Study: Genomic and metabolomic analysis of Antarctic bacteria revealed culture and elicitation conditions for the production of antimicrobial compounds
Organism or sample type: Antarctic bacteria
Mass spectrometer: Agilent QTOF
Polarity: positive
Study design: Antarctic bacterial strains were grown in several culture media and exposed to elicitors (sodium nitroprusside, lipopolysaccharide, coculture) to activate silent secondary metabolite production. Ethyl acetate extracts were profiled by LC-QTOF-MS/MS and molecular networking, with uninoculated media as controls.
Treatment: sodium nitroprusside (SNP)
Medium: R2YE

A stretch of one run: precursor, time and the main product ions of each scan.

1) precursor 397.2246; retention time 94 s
[
- 91.052;24
- 174.039;10
- 192.066;11
- 225.011;12
- 254.127;13
- 264.279;17
- 271.102;17
- 273.086;19
- 275.086;15
- 276.107;31
- 287.097;100
- 333.111;17
- 339.157;20
- 341.140;18
- 349.111;13
- 354.182;18
- 381.171;14
- 383.110;16
]

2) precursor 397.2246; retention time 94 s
[
- 55.019;34
- 87.047;27
- 89.056;44
- 91.053;44
- 140.066;26
- 167.069;35
- 169.058;25
- 169.082;40
- 191.080;24
- 239.147;40
- 265.072;91
- 267.140;28
- 280.088;51
- 287.096;100
- 288.104;34
- 353.087;27
- 383.129;29
- 397.228;90
]

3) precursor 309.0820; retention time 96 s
[
- 57.068;14
- 93.067;9
- 109.058;6
- 123.043;9
- 130.059;8
- 150.018;7
- 152.100;14
- 153.116;8
- 181.077;8
- 213.117;6
- 253.101;10
- 263.081;100
- 264.049;6
- 264.082;14
- 265.054;12
- 283.135;6
- 291.069;13
- 309.085;9
]

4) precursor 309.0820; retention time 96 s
[
- 55.016;53
- 77.040;37
- 98.058;36
- 102.051;37
- 147.053;31
- 152.101;34
- 180.075;57
- 205.078;43
- 206.081;100
- 207.087;78
- 208.084;56
- 209.066;33
- 217.066;42
- 223.069;63
- 247.037;34
- 247.102;36
- 249.092;32
- 250.150;39
]

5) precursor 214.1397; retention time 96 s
[
- 53.035;53
- 67.051;100
- 69.028;36
- 95.084;94
- 106.062;58
- 116.045;46
- 128.056;95
- 129.051;39
- 129.065;31
- 130.062;38
- 133.045;45
- 139.053;39
- 143.071;33
- 156.076;63
- 161.065;53
- 167.066;42
- 170.052;89
- 183.094;52
]

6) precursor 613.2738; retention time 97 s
[
- 140.068;11
- 249.101;3
- 267.914;3
- 294.197;7
- 301.136;6
- 344.150;18
- 345.108;9
- 365.122;4
- 397.219;10
- 436.067;4
- 453.243;6
- 498.244;3
- 511.897;6
- 554.950;4
- 569.304;5
- 570.130;5
- 598.233;3
- 613.281;100
]

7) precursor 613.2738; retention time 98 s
[
- 84.084;28
- 103.036;25
- 141.069;40
- 278.087;27
- 284.111;26
- 298.080;28
- 301.127;29
- 345.107;26
- 360.200;32
- 381.174;24
- 397.055;26
- 397.220;32
- 400.105;23
- 425.129;39
- 451.226;46
- 482.178;28
- 557.216;30
- 613.282;100
]

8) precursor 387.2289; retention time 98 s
[
- 105.069;100
- 106.069;11
- 107.079;11
- 112.083;7
- 121.065;17
- 170.021;7
- 214.046;17
- 219.135;8
- 225.128;8
- 243.065;8
- 265.098;9
- 342.111;10
- 369.148;8
- 369.177;8
- 370.167;9
- 370.188;15
- 371.192;16
- 387.230;96
]

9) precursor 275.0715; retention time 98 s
[
- 111.040;67
- 127.038;69
- 149.047;85
- 159.111;54
- 160.121;100
- 161.062;53
- 164.071;45
- 182.091;80
- 196.093;61
- 202.107;98
- 230.058;88
- 232.054;79
- 248.120;46
- 249.162;55
- 257.155;46
- 259.121;75
- 260.020;73
- 262.097;61
]

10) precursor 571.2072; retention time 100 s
[
- 123.118;2
- 184.098;2
- 187.060;2
- 258.203;6
- 309.079;1
- 309.128;3
- 310.102;6
- 408.223;2
- 409.161;3
- 426.108;2
- 427.219;3
- 454.328;2
- 461.203;2
- 537.993;7
- 554.250;3
- 568.851;1
- 571.211;100
]

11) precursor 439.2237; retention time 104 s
[
- 59.051;10
- 117.090;8
- 131.048;4
- 175.132;7
- 203.111;3
- 219.088;3
- 221.106;4
- 241.102;28
- 242.111;5
- 249.214;3
- 276.088;4
- 283.230;3
- 298.012;4
- 324.034;5
- 341.160;3
- 396.187;8
- 425.197;7
- 439.230;100
]

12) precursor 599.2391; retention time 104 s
[
- 140.066;3
- 160.033;6
- 195.166;3
- 249.181;3
- 352.182;3
- 353.134;3
- 364.122;2
- 377.153;3
- 404.136;3
- 405.144;3
- 437.181;3
- 446.098;2
- 489.263;2
- 496.188;2
- 551.119;2
- 563.216;2
- 583.246;2
- 599.247;100
]

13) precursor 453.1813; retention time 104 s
[
- 130.049;2
- 180.057;3
- 246.997;2
- 255.113;2
- 259.070;3
- 260.118;3
- 268.132;3
- 309.085;3
- 317.077;2
- 334.065;1
- 363.131;4
- 367.124;1
- 396.055;3
- 421.310;3
- 435.154;3
- 438.151;3
- 439.326;2
- 453.186;100
]

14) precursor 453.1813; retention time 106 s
[
- 133.086;12
- 137.126;9
- 195.099;6
- 196.097;6
- 239.144;3
- 243.193;6
- 281.165;6
- 308.141;21
- 309.091;3
- 309.151;4
- 340.228;4
- 341.101;4
- 362.100;8
- 366.171;3
- 436.105;5
- 437.301;17
- 438.319;5
- 453.187;100
]

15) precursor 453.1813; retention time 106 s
[
- 83.083;39
- 89.058;59
- 95.087;76
- 103.018;26
- 124.986;43
- 133.083;82
- 158.083;31
- 177.109;55
- 194.052;32
- 195.120;29
- 239.140;31
- 277.182;26
- 280.145;100
- 283.173;54
- 309.152;31
- 435.088;39
- 436.231;33
- 437.326;91
]

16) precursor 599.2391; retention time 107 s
[
- 69.074;2
- 108.015;4
- 287.122;4
- 299.124;3
- 303.128;4
- 321.127;5
- 362.061;2
- 437.193;100
- 437.425;3
- 438.194;18
- 439.194;3
- 465.182;5
- 466.169;2
- 466.191;4
- 467.201;3
]

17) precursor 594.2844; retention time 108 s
[
- 55.016;5
- 57.034;7
- 69.032;7
- 87.044;5
- 107.086;3
- 109.025;4
- 111.045;3
- 115.036;3
- 119.085;100
- 120.090;12
- 129.053;9
- 133.067;10
- 135.082;19
- 136.079;6
- 145.048;6
- 147.070;4
- 200.995;4
- 223.120;4
]

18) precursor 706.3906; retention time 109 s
[
- 163.105;4
- 228.039;5
- 231.133;7
- 258.139;4
- 309.129;6
- 436.214;6
- 449.232;4
- 467.251;3
- 495.267;5
- 564.273;6
- 577.358;5
- 635.358;8
- 662.393;10
- 676.339;5
- 678.383;11
- 690.276;6
- 692.371;6
- 706.399;100
]

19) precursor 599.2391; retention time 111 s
[
- 83.083;2
- 140.067;4
- 175.109;2
- 242.284;4
- 391.131;2
- 404.148;1
- 437.214;2
- 453.088;2
- 455.167;1
- 468.165;2
- 496.164;3
- 501.230;2
- 554.087;1
- 557.013;1
- 557.242;1
- 574.266;2
- 585.415;3
- 599.244;100
]

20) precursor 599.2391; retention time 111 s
[
- 81.072;4
- 89.063;4
- 131.068;3
- 177.114;9
- 190.057;4
- 230.115;4
- 241.218;8
- 242.274;4
- 265.088;4
- 285.247;4
- 300.143;3
- 317.075;5
- 319.275;3
- 327.204;4
- 337.110;4
- 464.175;3
- 465.173;4
- 599.246;100
]

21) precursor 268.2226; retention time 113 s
[
- 56.050;20
- 70.063;18
- 79.053;6
- 89.922;4
- 107.082;14
- 135.120;6
- 153.026;8
- 185.052;6
- 189.088;13
- 200.035;16
- 222.222;100
- 226.116;6
- 228.141;4
- 235.072;8
- 235.103;26
- 241.945;5
- 252.068;9
- 253.102;12
]

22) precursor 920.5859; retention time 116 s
[
- 921.009;100
]

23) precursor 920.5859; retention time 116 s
[
- 921.009;100
]

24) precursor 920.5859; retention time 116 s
[
- 94.998;100
- 744.804;60
- 791.344;62
- 892.997;65
]

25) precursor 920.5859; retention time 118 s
[
- 166.997;100
- 363.428;82
- 425.447;53
- 809.861;42
- 916.108;64
]

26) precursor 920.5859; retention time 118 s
[
- 206.132;59
- 221.174;99
- 306.249;68
- 706.689;49
- 720.271;73
- 728.556;75
- 793.875;56
- 805.820;65
- 837.187;100
]

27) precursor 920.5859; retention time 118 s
[
- 148.086;42
- 206.153;87
- 335.291;100
- 391.391;31
- 446.426;35
- 459.436;28
- 492.261;56
- 496.482;87
- 498.279;32
- 680.709;89
- 741.498;53
- 779.826;29
- 804.888;27
- 892.972;62
- 916.663;38
]

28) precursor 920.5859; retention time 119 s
[
- 538.261;67
- 606.018;24
- 678.222;37
- 880.356;100
- 918.338;15
]

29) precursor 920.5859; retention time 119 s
[
- 188.116;32
- 448.475;100
- 550.017;21
- 573.413;25
- 582.385;31
- 583.454;34
- 916.272;13
]

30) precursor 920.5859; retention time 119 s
[
- 443.319;14
- 446.360;30
- 637.725;36
- 643.977;31
- 767.970;20
- 770.282;13
- 770.349;15
- 787.747;62
- 790.318;56
- 798.103;18
- 817.952;17
- 823.975;100
- 827.885;43
- 905.987;49
- 916.198;24
]

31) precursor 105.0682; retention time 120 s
[
- 50.995;13
- 53.010;56
- 65.010;44
- 77.015;100
- 79.031;88
- 80.034;26
- 91.037;32
- 92.034;23
- 103.040;42
]

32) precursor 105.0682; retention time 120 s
[
- 50.993;24
- 51.956;20
- 51.995;4
- 55.024;8
- 65.011;9
- 77.014;100
- 78.016;2
- 79.028;43
- 92.040;9
- 103.036;35
]

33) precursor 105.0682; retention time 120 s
[
- 49.986;31
- 50.994;100
- 65.013;9
- 77.014;45
- 89.015;7
- 91.031;8
]

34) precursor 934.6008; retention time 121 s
[
- 589.361;1
- 906.611;1
- 906.644;1
- 934.612;100
]

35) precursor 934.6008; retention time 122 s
[
- 935.033;100
]

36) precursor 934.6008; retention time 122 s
[
- 907.015;100
- 907.046;91
]

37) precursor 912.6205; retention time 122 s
[
- 86.088;59
- 227.214;35
- 261.218;100
- 366.380;55
- 374.353;41
- 459.490;53
- 558.573;56
- 799.888;38
]

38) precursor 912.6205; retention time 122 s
[
- 69.054;100
- 86.084;86
- 120.066;79
- 129.104;41
- 197.188;48
- 198.946;38
- 242.232;39
- 244.185;58
- 246.203;48
- 262.218;50
- 298.299;61
- 374.360;45
- 411.422;51
- 615.654;40
- 671.737;45
- 765.878;38
]

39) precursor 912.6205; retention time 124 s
[
- 86.082;84
- 89.049;59
- 221.083;87
- 225.003;28
- 235.225;76
- 398.897;91
- 459.860;42
- 501.401;44
- 615.642;100
- 671.741;86
- 731.179;38
- 767.324;56
- 770.219;34
- 799.873;96
- 800.872;76
- 900.183;43
- 909.183;30
- 909.756;36
]

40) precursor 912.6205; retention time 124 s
[
- 120.046;37
- 155.124;64
- 207.221;41
- 400.383;21
- 494.530;100
- 530.553;26
- 639.716;85
- 686.724;20
- 687.750;20
- 754.831;95
- 781.844;21
- 784.856;49
- 796.464;42
- 832.822;44
- 848.739;38
- 908.254;37
- 908.567;59
- 910.464;29
]

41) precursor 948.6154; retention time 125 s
[
- 920.626;1
- 948.629;100
]

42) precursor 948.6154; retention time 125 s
[
- 383.247;1
- 623.417;1
- 736.495;1
- 807.544;1
- 920.625;2
- 921.629;1
- 948.627;100
]

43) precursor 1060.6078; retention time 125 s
[
- 519.255;4
- 1018.577;11
- 1042.601;8
- 1060.615;100
]

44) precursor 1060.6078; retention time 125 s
[
- 214.203;4
- 349.231;9
- 424.175;14
- 692.404;8
- 815.470;4
- 857.515;12
- 935.289;7
- 949.236;5
- 998.568;5
- 1017.587;4
- 1060.612;100
]

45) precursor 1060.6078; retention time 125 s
[
- 153.941;12
- 629.434;10
- 912.609;10
- 927.618;20
- 934.596;30
- 948.642;4
- 962.611;4
- 972.591;2
- 988.606;9
- 1039.406;13
- 1042.574;9
- 1055.751;9
- 1060.612;100
]

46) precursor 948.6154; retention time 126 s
[
- 184.023;1
- 504.841;1
- 948.629;100
]

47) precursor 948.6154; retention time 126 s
[
- 462.328;1
- 508.284;1
- 948.629;100
]

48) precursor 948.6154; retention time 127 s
[
- 726.442;98
- 795.389;79
- 920.629;100
]

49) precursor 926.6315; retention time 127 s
[
- 270.174;100
- 276.922;41
- 795.539;38
- 874.574;45
- 921.775;79
- 923.390;42
- 923.915;41
]

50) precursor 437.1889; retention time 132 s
[
- 158.094;24
- 175.142;17
- 200.144;23
- 303.124;32
- 312.131;12
- 313.077;31
- 437.184;100
]

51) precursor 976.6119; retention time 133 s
[
- 644.230;1
- 976.625;100
]

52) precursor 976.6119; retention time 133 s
[
- 976.624;100
]

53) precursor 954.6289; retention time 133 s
[
- 86.095;2
- 126.097;1
- 143.114;1
- 231.113;1
- 246.148;1
- 325.188;1
- 455.246;1
- 659.433;1
- 909.607;1
- 926.629;1
- 927.624;1
- 936.619;1
- 954.642;100
]

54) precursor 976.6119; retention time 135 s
[
- 219.200;2
- 302.224;1
- 446.332;3
- 520.934;1
- 578.067;2
- 970.758;1
- 971.243;1
- 971.547;2
- 974.394;1
- 976.623;100
]

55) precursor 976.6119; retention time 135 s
[
- 923.369;2
- 929.791;2
- 976.621;100
]

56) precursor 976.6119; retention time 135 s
[
- 95.081;3
- 165.104;6
- 425.313;1
- 459.334;2
- 462.934;2
- 492.325;6
- 493.315;5
- 496.401;1
- 559.390;2
- 569.386;1
- 575.376;7
- 622.085;1
- 650.365;2
- 733.081;2
- 786.970;1
- 948.629;2
- 971.264;4
- 976.617;100
]

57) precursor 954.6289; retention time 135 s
[
- 247.173;6
- 269.878;2
- 284.208;4
- 315.236;6
- 454.683;3
- 455.206;1
- 544.346;4
- 559.899;1
- 784.518;5
- 935.936;2
- 941.455;3
- 951.508;1
- 954.641;100
]

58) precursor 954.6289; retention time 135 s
[
- 84.080;19
- 112.079;10
- 239.171;4
- 261.179;5
- 397.267;3
- 425.313;10
- 487.315;4
- 536.373;5
- 666.528;4
- 729.474;4
- 843.563;4
- 926.620;8
- 936.627;8
- 938.646;6
- 954.633;100
]

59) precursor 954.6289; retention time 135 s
[
- 86.096;30
- 126.088;46
- 233.162;27
- 256.197;19
- 298.209;36
- 394.270;27
- 411.307;28
- 414.262;32
- 497.388;17
- 527.314;20
- 542.720;28
- 567.369;35
- 658.420;25
- 671.470;20
- 700.461;20
- 728.464;23
- 808.562;20
- 954.619;100
]

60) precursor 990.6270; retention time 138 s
[
- 364.274;1
- 626.104;1
- 974.176;1
- 986.260;1
- 990.639;100
]
